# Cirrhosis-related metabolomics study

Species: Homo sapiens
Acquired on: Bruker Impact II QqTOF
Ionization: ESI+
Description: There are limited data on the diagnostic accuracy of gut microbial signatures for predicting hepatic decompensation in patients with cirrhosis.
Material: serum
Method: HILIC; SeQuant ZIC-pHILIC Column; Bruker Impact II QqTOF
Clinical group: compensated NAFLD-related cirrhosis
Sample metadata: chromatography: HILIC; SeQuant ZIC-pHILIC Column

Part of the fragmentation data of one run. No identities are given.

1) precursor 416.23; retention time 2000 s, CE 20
119.09 100

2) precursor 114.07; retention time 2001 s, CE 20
70.07 100
114.07 62

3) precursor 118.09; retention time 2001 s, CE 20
70.07 20
72.08 100

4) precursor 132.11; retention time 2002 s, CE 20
86.10 100
89.08 43

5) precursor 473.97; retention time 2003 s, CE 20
464.97 80
473.97 100

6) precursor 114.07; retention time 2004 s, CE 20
70.07 100
114.07 80

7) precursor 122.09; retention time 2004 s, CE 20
122.10 100

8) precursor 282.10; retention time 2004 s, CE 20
73.03 97
282.11 100

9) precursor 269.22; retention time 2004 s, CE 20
98.99 11
196.97 12
223.98 65
241.99 35
250.99 100
251.99 23

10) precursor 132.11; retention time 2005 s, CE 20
86.10 100
89.08 31

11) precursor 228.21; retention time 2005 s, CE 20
81.07 67
95.09 99
109.11 100

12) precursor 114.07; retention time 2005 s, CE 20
70.07 100
114.07 79

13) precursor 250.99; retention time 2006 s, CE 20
196.97 64
223.98 100
241.99 87
250.99 49

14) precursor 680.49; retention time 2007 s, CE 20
607.40 23
608.41 10
663.46 100
664.46 55
665.47 13

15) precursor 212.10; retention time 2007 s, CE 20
212.10 100

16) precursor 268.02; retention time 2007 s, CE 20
98.99 10
223.98 53
241.99 41
250.99 100
251.99 27

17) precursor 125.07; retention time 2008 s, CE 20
84.05 78
125.08 100

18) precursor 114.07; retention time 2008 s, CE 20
70.07 94
114.07 100

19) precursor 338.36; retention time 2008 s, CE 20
90.06 93
338.35 100

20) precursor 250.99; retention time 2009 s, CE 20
196.97 56
223.98 100
241.99 81
250.99 65

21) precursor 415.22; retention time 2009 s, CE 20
119.09 100

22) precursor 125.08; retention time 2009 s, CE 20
125.08 100

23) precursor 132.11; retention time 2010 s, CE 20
86.10 100
89.08 30

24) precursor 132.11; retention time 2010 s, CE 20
86.10 100
89.07 32

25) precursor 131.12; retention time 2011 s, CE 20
86.10 100
89.07 28
131.12 26

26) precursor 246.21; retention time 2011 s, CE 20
246.21 100

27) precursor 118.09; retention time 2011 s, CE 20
72.08 100

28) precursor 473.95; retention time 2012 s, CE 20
464.96 100
473.96 80

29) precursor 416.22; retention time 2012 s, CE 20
119.09 100

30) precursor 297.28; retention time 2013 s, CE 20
95.09 100

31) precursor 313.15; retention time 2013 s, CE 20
91.06 100
149.03 48
297.29 25
311.21 27

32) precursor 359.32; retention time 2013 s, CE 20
163.08 100

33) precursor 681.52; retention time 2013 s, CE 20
607.40 19
608.40 9
663.46 100
664.46 46
665.48 11

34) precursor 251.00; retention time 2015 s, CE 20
196.97 76
223.98 90
241.99 100
250.99 53

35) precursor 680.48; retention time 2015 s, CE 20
607.40 25
608.41 10
663.46 100
664.47 49
665.47 13

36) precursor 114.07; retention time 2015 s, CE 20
70.07 66
114.07 100

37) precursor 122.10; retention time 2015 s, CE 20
122.10 100

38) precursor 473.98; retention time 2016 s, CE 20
473.96 100

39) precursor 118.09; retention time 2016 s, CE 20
72.08 100

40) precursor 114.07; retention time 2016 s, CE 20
70.07 63
114.07 100

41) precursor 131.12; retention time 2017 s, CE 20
86.10 100
131.12 20

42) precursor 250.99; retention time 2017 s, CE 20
196.97 48
223.98 100
241.99 79
250.99 56

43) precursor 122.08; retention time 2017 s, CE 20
122.10 100

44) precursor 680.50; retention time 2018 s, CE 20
607.40 20
608.40 8
663.46 100
664.46 48
665.47 9

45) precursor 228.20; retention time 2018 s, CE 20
95.09 100
109.11 51

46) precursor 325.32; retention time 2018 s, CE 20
95.09 100

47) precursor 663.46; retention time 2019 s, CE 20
663.46 100

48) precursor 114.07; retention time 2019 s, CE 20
70.07 87
114.07 100
114.09 50

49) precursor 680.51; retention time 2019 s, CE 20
607.40 17
608.40 10
663.46 100
664.47 49
665.47 13

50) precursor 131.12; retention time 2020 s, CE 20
86.10 100
89.08 29
131.12 22

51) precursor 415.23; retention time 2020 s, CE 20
119.09 100

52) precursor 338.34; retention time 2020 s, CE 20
90.06 99
338.35 100

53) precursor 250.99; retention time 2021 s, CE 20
196.97 59
223.98 100
241.99 87
250.99 32

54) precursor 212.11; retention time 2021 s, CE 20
89.06 79
212.10 100

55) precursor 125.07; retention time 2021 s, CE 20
125.07 100

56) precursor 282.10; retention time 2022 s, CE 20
73.03 70
282.11 100

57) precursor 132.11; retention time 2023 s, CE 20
86.10 100
89.07 24

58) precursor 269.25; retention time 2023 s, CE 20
98.99 12
223.98 71
241.99 57
250.99 100
251.99 36

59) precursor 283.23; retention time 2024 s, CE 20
95.09 100

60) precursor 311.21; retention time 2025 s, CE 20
91.06 100
149.03 45
311.21 46

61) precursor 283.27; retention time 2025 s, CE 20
282.11 100

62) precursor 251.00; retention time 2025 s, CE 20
196.97 58
223.98 100
241.99 69
250.99 48

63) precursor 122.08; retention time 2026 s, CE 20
79.06 39
122.10 100

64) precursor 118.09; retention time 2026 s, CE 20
72.08 100

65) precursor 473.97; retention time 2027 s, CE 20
473.97 100

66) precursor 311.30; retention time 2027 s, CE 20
91.06 100
149.03 22
311.21 53
311.30 21

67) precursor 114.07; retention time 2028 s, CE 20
70.07 69
114.07 100

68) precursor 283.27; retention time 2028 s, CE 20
73.03 100

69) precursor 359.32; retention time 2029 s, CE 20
163.08 100

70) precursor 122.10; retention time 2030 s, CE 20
122.10 100

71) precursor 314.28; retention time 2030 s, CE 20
91.06 100
149.03 49
297.29 36

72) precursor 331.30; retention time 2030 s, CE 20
91.06 100
149.03 52

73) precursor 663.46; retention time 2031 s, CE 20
663.47 100

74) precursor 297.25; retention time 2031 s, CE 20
71.09 100

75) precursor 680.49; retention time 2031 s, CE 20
607.40 19
608.40 9
663.46 100
664.47 38
665.47 15

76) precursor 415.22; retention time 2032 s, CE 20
119.09 100

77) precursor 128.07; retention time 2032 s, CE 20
93.06 100

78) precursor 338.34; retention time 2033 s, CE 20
90.06 92
338.35 100

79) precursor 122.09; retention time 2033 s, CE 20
122.10 100

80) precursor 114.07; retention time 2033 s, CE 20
70.07 75
114.07 100

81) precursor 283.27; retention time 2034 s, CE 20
73.03 100

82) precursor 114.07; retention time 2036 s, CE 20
70.07 84
114.07 100

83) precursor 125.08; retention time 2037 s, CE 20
125.08 100

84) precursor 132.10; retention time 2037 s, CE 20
86.10 100

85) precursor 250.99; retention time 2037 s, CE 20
196.97 46
223.98 75
241.99 100
250.99 32

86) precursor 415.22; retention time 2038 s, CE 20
119.09 100

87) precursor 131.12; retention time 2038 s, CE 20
86.10 100
131.12 21

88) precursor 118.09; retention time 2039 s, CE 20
70.07 18
72.08 100

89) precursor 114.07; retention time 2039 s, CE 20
70.07 57
114.07 100

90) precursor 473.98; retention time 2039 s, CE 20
473.97 100

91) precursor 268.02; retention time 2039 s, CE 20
196.97 11
223.98 51
241.99 55
250.99 100
251.99 26

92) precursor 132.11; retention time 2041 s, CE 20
86.10 100

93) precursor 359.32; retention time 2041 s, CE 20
163.08 100

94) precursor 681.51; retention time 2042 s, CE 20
607.40 18
608.40 12
663.46 100
664.47 46
665.47 15

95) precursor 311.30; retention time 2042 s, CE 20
91.06 100
101.06 19
149.03 43
297.29 23
311.21 46

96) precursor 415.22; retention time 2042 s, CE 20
119.09 100

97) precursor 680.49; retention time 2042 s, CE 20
607.40 21
608.40 12
663.46 100
664.47 47
665.47 13

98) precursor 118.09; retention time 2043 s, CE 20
70.07 21
72.08 100

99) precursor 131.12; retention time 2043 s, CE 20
86.10 100
89.07 30

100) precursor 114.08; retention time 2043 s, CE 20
70.07 65
114.07 100
